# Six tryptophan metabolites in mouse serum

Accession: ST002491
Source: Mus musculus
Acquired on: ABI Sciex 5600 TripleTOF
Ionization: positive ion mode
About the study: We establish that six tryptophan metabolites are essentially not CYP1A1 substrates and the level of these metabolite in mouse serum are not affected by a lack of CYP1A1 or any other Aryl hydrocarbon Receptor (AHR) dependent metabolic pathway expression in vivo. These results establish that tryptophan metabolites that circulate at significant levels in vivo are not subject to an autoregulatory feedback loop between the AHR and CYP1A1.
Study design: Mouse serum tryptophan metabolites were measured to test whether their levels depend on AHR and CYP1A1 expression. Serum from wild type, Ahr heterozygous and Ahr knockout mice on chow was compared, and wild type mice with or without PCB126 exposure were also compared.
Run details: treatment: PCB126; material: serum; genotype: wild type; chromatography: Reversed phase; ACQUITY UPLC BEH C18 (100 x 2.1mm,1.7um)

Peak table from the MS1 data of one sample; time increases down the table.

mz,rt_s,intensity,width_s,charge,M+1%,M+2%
219.123,411,6.0e3,14,-,-,-
263.088,411,2.7e3,14,-,-,-
299.147,421,4.5e3,10,-,-,-
195.099,421,2.4e3,10,-,-,-
441.117,435,4.3e3,10,1,23,-
180.096,444,5.7e3,10,-,-,-
430.130,452,1.0e5,10,-,-,-
211.094,452,9.2e4,10,1,11,-
171.101,452,8.7e4,10,1,10,-
431.137,452,5.8e4,10,-,-,-
125.096,452,4.5e4,10,-,-,-
415.166,452,2.8e4,10,-,-,-
233.077,452,1.2e4,10,-,-,-
143.107,452,7.6e3,10,-,-,-
153.091,452,7.5e3,10,-,-,-
284.057,452,6.7e3,12,1,17,-
429.141,452,3.6e3,10,-,-,-
107.085,452,3.4e3,10,-,-,-
549.186,454,1.2e4,10,1,17,71
283.051,454,1.0e4,12,-,-,-
215.128,456,2.2e4,14,-,-,-
313.163,459,2.0e4,10,1,17,-
273.170,459,5.9e3,12,1,21,-
311.147,459,2.9e3,12,-,-,-
195.099,459,2.6e3,10,-,-,-
255.121,463,3.2e4,14,-,-,-
233.139,463,6.7e3,10,1,12,-
327.077,463,3.4e3,10,-,-,-
977.498,475,1.6e4,7,-,-,-
977.248,475,1.2e4,7,2,84,-
978.001,475,6.6e3,7,-,-,-
976.998,475,6.4e3,7,-,-,-
982.992,475,5.0e3,7,-,-,-
982.742,475,4.9e3,7,2,78,-
416.997,478,2.5e3,12,1,37,-
614.348,487,2.6e4,7,2,74,-
139.112,518,2.4e3,12,-,-,-
247.155,525,1.3e4,12,1,18,-
341.093,525,3.3e3,14,-,-,-
269.136,528,7.5e4,10,1,14,-
229.144,528,4.6e4,10,1,13,1
185.117,528,1.2e4,7,-,-,-
225.110,528,1.0e4,7,1,12,-
297.067,528,8.0e3,12,-,-,-
537.266,528,7.1e3,10,-,-,-
139.111,528,6.1e3,10,1,10,-
300.067,528,5.5e3,10,-,-,-
298.073,528,3.7e3,7,1,27,-
130.065,528,3.6e3,10,-,-,-
291.119,528,2.9e3,10,-,-,-
515.282,528,2.8e3,14,-,-,-
301.073,530,2.8e3,12,-,-,-
355.136,549,2.4e3,14,-,-,-
516.300,551,4.5e3,10,1,30,10
480.279,566,1.8e4,14,1,28,10
498.289,566,8.5e3,10,1,29,10
538.282,566,7.7e3,12,1,31,13
462.268,566,3.1e3,12,1,29,-
281.173,570,3.8e3,10,1,20,-
854.099,573,5.4e3,12,-,-,-
853.973,573,4.4e3,12,-,-,-
759.199,573,3.8e3,12,-,-,-
759.310,573,3.5e3,12,-,-,-
975.970,573,3.5e3,12,-,-,-
853.849,573,3.3e3,12,2,67,-
975.826,573,3.3e3,12,-,-,-
976.113,573,2.8e3,10,-,-,-
54.008,575,8.8e3,563,-,-,-
399.179,580,2.0e4,7,1,23,-
377.197,580,7.9e3,7,-,-,-
394.223,580,6.0e3,7,-,-,-
209.117,580,4.7e3,7,-,-,-
496.274,585,4.3e3,14,1,26,10
536.266,585,2.6e3,12,1,41,-
514.285,587,5.8e3,10,1,29,9
369.153,589,2.4e3,7,-,-,-
283.152,592,5.2e3,10,-,-,-
199.133,601,1.9e4,7,1,11,-
239.126,601,1.6e4,7,-,-,-
311.082,601,8.7e3,7,-,-,-
312.088,601,5.7e3,7,-,-,-
153.127,601,4.7e3,7,-,-,-
496.274,601,2.6e3,12,-,-,-
314.090,601,2.4e3,7,-,-,-
213.110,615,1.6e4,10,1,10,-
158.961,615,2.5e3,188,-,-,-
211.134,620,3.3e3,10,1,12,-
233.116,620,2.8e3,12,1,13,-
930.175,625,1.3e4,10,-,-,-
930.276,625,1.3e4,10,-,-,-
930.376,625,1.1e4,10,-,-,-
930.476,625,9.4e3,10,-,-,-
930.075,625,8.5e3,10,2,86,-
845.889,625,8.0e3,10,-,-,-
845.979,625,6.9e3,10,-,-,-
845.797,625,6.9e3,10,-,-,-
845.706,625,5.5e3,10,-,-,-
930.676,625,5.5e3,10,-,-,-
846.070,625,5.4e3,10,-,-,-
930.777,625,4.2e3,10,1,22,30
845.615,625,3.7e3,10,-,-,-
846.162,625,3.6e3,10,-,-,-
929.876,625,3.1e3,10,1,82,27
246.244,625,2.8e3,7,-,-,-
845.526,625,2.4e3,10,-,-,-
846.254,625,2.3e3,10,-,-,-
929.974,627,2.6e3,12,1,59,33
266.173,634,2.9e3,12,-,-,-
226.180,634,2.5e3,7,-,-,-
347.223,639,1.9e4,7,-,-,-
299.023,639,2.7e3,10,-,-,-
970.480,642,7.4e4,10,1,4,6
970.369,642,7.2e4,10,-,-,-
970.703,642,6.1e4,10,-,-,-
970.258,642,5.2e4,10,3,121,-
970.815,642,4.7e4,10,1,4,23
971.038,642,2.1e4,10,1,9,50
873.533,642,1.4e4,12,-,-,-
873.435,642,1.4e4,10,-,-,-
873.635,642,1.2e4,12,-,-,-
970.034,642,1.2e4,10,-,-,-
873.335,642,9.7e3,12,2,61,-
277.042,642,8.3e3,10,-,-,-
873.230,642,6.6e3,10,2,141,-
969.926,642,6.1e3,10,-,-,-
875.732,642,5.3e3,7,-,-,-
974.588,642,4.4e3,10,1,70,96
875.634,642,4.2e3,14,-,-,-
972.373,642,4.0e3,7,3,217,-
875.831,642,3.5e3,10,-,-,-
974.695,642,3.5e3,21,3,95,-
967.498,642,3.1e3,7,-,-,-
875.431,642,3.0e3,12,2,105,-
967.278,642,2.9e3,10,-,-,-
279.039,642,2.9e3,10,-,-,-
875.532,642,2.9e3,17,2,83,-
873.133,642,2.8e3,14,1,70,-
974.919,642,2.8e3,21,3,140,-
974.142,642,2.5e3,19,3,139,-
988.711,642,2.5e3,7,-,-,-
971.927,642,2.3e3,17,3,217,-
970.146,644,2.2e4,10,1,65,18
956.140,644,4.7e3,14,-,-,-
956.255,644,4.4e3,14,-,-,-
383.169,646,4.9e3,10,1,17,-
968.478,651,2.8e4,10,1,4,-
968.589,651,2.5e4,10,-,-,-
968.812,651,2.0e4,10,-,-,-
968.366,651,2.0e4,7,3,105,-
968.923,651,1.5e4,14,-,-,-
871.731,651,1.0e4,7,-,-,-
871.932,651,1.0e4,12,-,-,-
871.833,651,9.2e3,7,-,-,-
872.033,651,7.5e3,12,-,-,-
969.145,651,6.6e3,14,-,-,-
971.367,651,4.9e3,17,1,15,64
968.144,651,4.6e3,12,-,-,-
871.631,651,4.3e3,10,-,-,-
872.233,651,3.4e3,14,-,-,-
968.032,651,2.5e3,14,-,-,-
968.256,653,6.0e3,12,1,67,-
297.168,656,1.2e4,7,-,-,-
560.265,656,5.1e3,17,1,40,-
462.269,658,1.0e4,12,1,33,9
498.290,658,7.7e3,10,1,33,-
516.300,658,7.6e3,10,1,32,-
480.279,658,7.4e3,12,1,34,-
538.281,658,5.4e3,10,1,34,-
981.924,668,7.1e3,7,-,-,-
982.035,668,6.6e3,7,-,-,-
982.146,668,5.9e3,10,-,-,-
982.258,668,5.3e3,7,-,-,-
982.369,668,4.8e3,7,-,-,-
982.480,668,3.5e3,12,-,-,-
982.592,668,3.0e3,7,-,-,-
297.168,668,2.4e3,17,-,-,-
213.149,672,2.5e3,14,-,-,-
373.275,680,1.4e4,10,1,25,-
355.264,680,6.2e3,12,-,-,-
391.285,680,2.5e3,12,1,25,-
467.154,682,4.1e3,7,-,-,-
397.184,687,5.5e3,12,1,19,-
391.286,703,1.1e4,7,1,27,-
373.275,703,7.0e3,7,1,27,-
355.265,703,2.6e3,12,-,-,-
397.184,708,7.6e3,7,-,-,-
250.179,713,1.1e4,12,1,15,-
228.197,713,8.7e3,12,1,17,-
300.201,713,7.4e3,7,-,-,-
411.200,718,6.6e3,10,1,22,-
389.218,718,4.6e3,10,-,-,-
601.267,720,2.7e3,7,-,-,-
411.200,729,5.5e4,7,1,23,-
389.219,729,3.5e4,7,1,24,2
257.176,729,9.1e3,7,-,-,-
406.245,729,7.1e3,7,-,-,-
371.208,729,4.7e3,7,-,-,-
227.165,729,2.8e3,7,-,-,-
274.275,732,5.1e4,10,-,-,-
407.281,734,5.6e3,12,-,-,-
